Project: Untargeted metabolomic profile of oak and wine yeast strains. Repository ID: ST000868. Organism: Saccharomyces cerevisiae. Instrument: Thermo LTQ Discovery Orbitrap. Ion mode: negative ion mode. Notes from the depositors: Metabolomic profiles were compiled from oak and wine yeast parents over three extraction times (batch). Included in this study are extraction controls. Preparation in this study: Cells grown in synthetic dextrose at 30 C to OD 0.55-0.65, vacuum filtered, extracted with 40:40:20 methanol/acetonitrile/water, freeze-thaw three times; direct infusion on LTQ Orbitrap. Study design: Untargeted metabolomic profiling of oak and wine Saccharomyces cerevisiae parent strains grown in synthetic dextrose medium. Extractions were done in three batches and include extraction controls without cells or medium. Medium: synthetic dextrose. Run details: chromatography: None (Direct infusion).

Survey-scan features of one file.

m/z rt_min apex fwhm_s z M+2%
72.921 0.43 3.9e4 6 - -
93.035 0.43 3.0e4 4 - -
164.160 0.43 2.6e4 4 - -
59.050 0.44 1.7e5 16 - -
72.928 0.44 5.9e4 4 - -
196.962 0.44 5.1e4 13 - -
656.454 0.45 4.6e5 2 - -
656.361 0.45 2.9e5 2 - -
164.123 0.45 9.3e4 4 - -
164.110 0.45 8.3e4 2 - -
72.935 0.45 6.9e4 12 - -
72.961 0.45 4.7e4 2 - -
180.989 0.45 2.9e4 4 - -
143.108 0.45 2.9e4 13 - -
656.605 0.46 3.3e5 2 - -
656.793 0.46 1.5e5 3 - -
327.302 0.46 3.4e4 5 - -
656.006 0.47 3.1e5 6 - -
655.773 0.47 2.2e5 3 - -
655.502 0.47 8.7e4 3 - -
679.449 0.47 6.0e4 7 - -
196.447 0.47 2.3e4 3 - -
655.891 0.47 4.0e5 3 - -
655.934 0.47 2.6e5 7 - -
326.592 0.47 2.0e5 2 - -
163.948 0.47 1.3e5 1 - -
163.996 0.47 9.1e4 3 - -
163.954 0.47 7.8e4 2 - -
72.889 0.47 6.9e4 2 - -
655.455 0.47 6.1e4 6 - -
72.871 0.47 6.0e4 4 - -
163.927 0.47 5.6e4 12 - -
72.856 0.47 5.4e4 4 - -
72.860 0.47 3.8e4 3 - -
72.842 0.47 2.6e4 3 - -
655.632 0.48 2.3e5 3 - -
72.847 0.48 4.5e4 4 - -
163.912 0.48 4.5e4 2 - -
163.899 0.48 4.5e4 4 - -
293.180 0.48 3.9e4 7 - -
326.604 0.49 2.0e5 3 - -
655.686 0.49 1.5e5 6 - -
164.025 0.49 8.5e4 15 - -
72.910 0.49 5.7e4 7 - -
656.186 0.50 4.8e5 4 - -
72.900 0.50 6.2e4 16 - -
326.551 0.50 5.1e4 7 - -
164.002 0.50 5.0e4 5 - -
656.409 0.51 2.8e5 4 - -
326.578 0.51 2.3e5 2 - -
656.580 0.51 1.2e5 2 - -
164.074 0.51 6.1e4 2 - -
141.090 0.51 4.1e4 18 - -
143.035 0.51 3.9e4 5 - -
72.902 0.51 8.2e4 3 - -
72.901 0.51 6.5e4 4 - -
785.981 0.51 5.7e4 8 - -
163.902 0.51 3.7e4 4 - -
656.097 0.52 3.3e5 5 - -
164.040 0.52 9.6e4 11 - -
164.031 0.52 9.6e4 2 - -
163.979 0.52 7.4e4 4 - -
72.889 0.52 6.7e4 2 - -
164.036 0.52 6.7e4 9 - -
72.903 0.52 5.0e4 4 - -
679.435 0.52 5.0e4 3 - -
72.906 0.52 4.4e4 4 - -
326.588 0.53 2.2e5 3 - -
163.992 0.53 1.1e5 5 - -
164.089 0.53 8.4e4 12 - -
164.015 0.53 8.0e4 5 - -
72.886 0.53 7.0e4 1 - -
163.986 0.53 6.9e4 2 - -
164.123 0.53 3.8e4 2 - -
81.646 0.53 2.4e4 9 - -
655.793 0.54 3.6e5 2 - -
655.730 0.54 3.2e5 3 - -
72.876 0.54 8.1e4 2 - -
72.861 0.54 6.2e4 7 - -
656.124 0.55 1.5e5 2 - -
72.935 0.55 8.9e4 7 - -
164.076 0.55 8.7e4 2 - -
570.936 0.55 3.3e4 3 - -
656.300 0.55 5.4e5 4 - -
656.241 0.55 3.0e5 4 - -
164.084 0.55 1.1e5 3 - -
679.459 0.55 6.3e4 5 - -
72.917 0.55 4.1e4 4 - -
164.166 0.56 6.2e4 3 - -
72.956 0.56 6.1e4 14 - -
656.702 0.57 3.3e5 2 - -
656.894 0.57 2.0e5 4 - -
326.584 0.57 1.9e5 2 - -
656.925 0.57 1.1e5 3 - -
164.185 0.57 8.6e4 2 - -
164.171 0.57 7.6e4 2 - -
72.945 0.57 5.7e4 7 - -
72.948 0.57 5.3e4 4 - -
72.954 0.57 5.0e4 5 - -
72.961 0.57 4.8e4 7 - -
